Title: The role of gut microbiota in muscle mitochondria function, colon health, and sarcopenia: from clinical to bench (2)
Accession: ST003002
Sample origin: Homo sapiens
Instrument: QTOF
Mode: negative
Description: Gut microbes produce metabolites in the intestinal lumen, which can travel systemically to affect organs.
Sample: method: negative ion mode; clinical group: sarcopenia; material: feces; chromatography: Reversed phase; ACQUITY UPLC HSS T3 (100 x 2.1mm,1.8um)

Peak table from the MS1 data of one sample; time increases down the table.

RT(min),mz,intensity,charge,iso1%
3.24,159.066,3.5e2,-,-
3.24,198.907,3.1e2,-,-
3.24,97.961,2.6e2,-,-
3.25,556.287,4.3e2,-,-
3.25,184.881,3.2e2,-,-
3.26,384.934,4.2e2,-,-
3.27,241.108,1.0e3,-,-
3.27,243.896,4.8e2,-,-
3.28,215.093,7.3e2,-,-
3.28,203.093,5.2e2,-,-
3.28,330.203,4.3e2,-,-
3.28,158.847,3.8e2,-,-
3.28,243.081,8.3e2,-,-
3.28,357.212,4.7e2,-,-
3.28,274.075,4.0e2,-,-
3.28,291.989,2.4e2,-,-
3.29,393.893,3.7e2,-,-
3.29,371.229,3.3e2,-,-
3.29,130.943,2.6e2,-,-
3.32,648.155,5.2e2,-,-
3.33,621.136,7.5e2,-,-
3.33,645.179,6.5e2,-,-
3.33,203.886,3.8e2,-,-
3.33,300.192,3.5e2,-,-
3.33,145.862,3.2e2,-,-
3.33,363.941,3.1e2,-,-
3.34,222.077,5.3e2,-,-
3.34,227.128,5.0e2,-,-
3.34,367.211,4.3e2,-,-
3.34,85.066,4.2e2,-,-
3.35,385.143,1.3e3,-,-
3.35,225.077,8.5e2,-,-
3.35,121.029,7.5e2,-,-
3.35,372.214,4.9e2,-,-
3.35,479.239,4.5e2,-,-
3.35,166.866,3.5e2,-,-
3.35,115.077,3.1e2,-,-
3.36,139.040,6.3e2,-,-
3.36,93.035,6.0e2,-,-
3.36,152.036,4.8e2,-,-
3.36,307.085,4.7e2,-,-
3.36,315.875,4.0e2,-,-
3.36,287.925,2.5e2,-,-
3.37,144.045,1.2e3,-,-
3.37,317.138,1.0e3,-,-
3.37,380.134,5.1e2,-,-
3.37,353.115,4.8e2,-,-
3.38,377.135,1.0e3,-,-
3.38,221.046,9.7e2,-,-
3.38,330.203,5.1e2,-,-
3.38,223.061,3.8e2,-,-
3.38,345.108,3.6e2,-,-
3.39,239.094,5.3e2,-,-
3.39,133.066,4.4e2,-,-
3.40,493.291,4.7e2,-,-
3.41,199.097,4.6e2,-,-
3.42,372.213,5.3e2,-,-
3.42,259.118,4.9e2,-,-
3.42,239.059,4.7e2,-,-
3.42,386.146,3.6e2,-,-
3.42,173.081,3.0e2,-,-
3.43,224.827,6.1e2,-,-
3.43,307.086,5.2e2,-,-
3.43,300.192,5.1e2,-,-
3.43,85.066,4.0e2,-,-
3.43,394.113,3.7e2,-,-
3.43,185.083,2.7e2,-,-
3.43,181.839,2.6e2,-,-
3.44,255.124,4.1e2,-,-
3.45,399.120,5.2e2,-,-
3.45,261.134,3.0e2,-,-
3.46,209.085,6.5e2,-,-
3.46,955.967,2.8e2,-,-
3.47,229.144,1.1e3,-,-
3.47,254.950,3.1e2,-,-
3.48,323.902,3.5e2,-,-
3.48,257.139,3.3e2,-,-
3.48,158.847,3.6e2,-,-
3.48,203.886,3.5e2,-,-
3.49,391.096,4.4e2,-,-
3.50,748.263,5.0e2,-,-
3.50,203.129,4.7e2,-,-
3.51,119.037,3.6e2,-,-
3.51,983.989,3.0e2,-,-
3.52,659.269,1.1e3,-,-
3.52,355.187,8.5e2,-,-
3.52,344.066,6.7e2,-,-
3.52,680.287,3.6e2,-,-
3.52,369.886,3.3e2,-,-
3.52,279.100,3.2e2,-,-
3.53,405.962,1.2e3,-,-
3.53,225.113,1.2e3,-,-
3.53,265.105,1.1e3,-,-
3.53,369.985,1.1e3,-,-
3.53,403.964,1.1e3,-,-
3.53,363.073,6.4e2,-,-
3.53,306.119,5.9e2,-,-
3.53,407.959,4.2e2,-,-
3.53,379.038,4.1e2,-,-
3.53,181.123,3.7e2,-,-
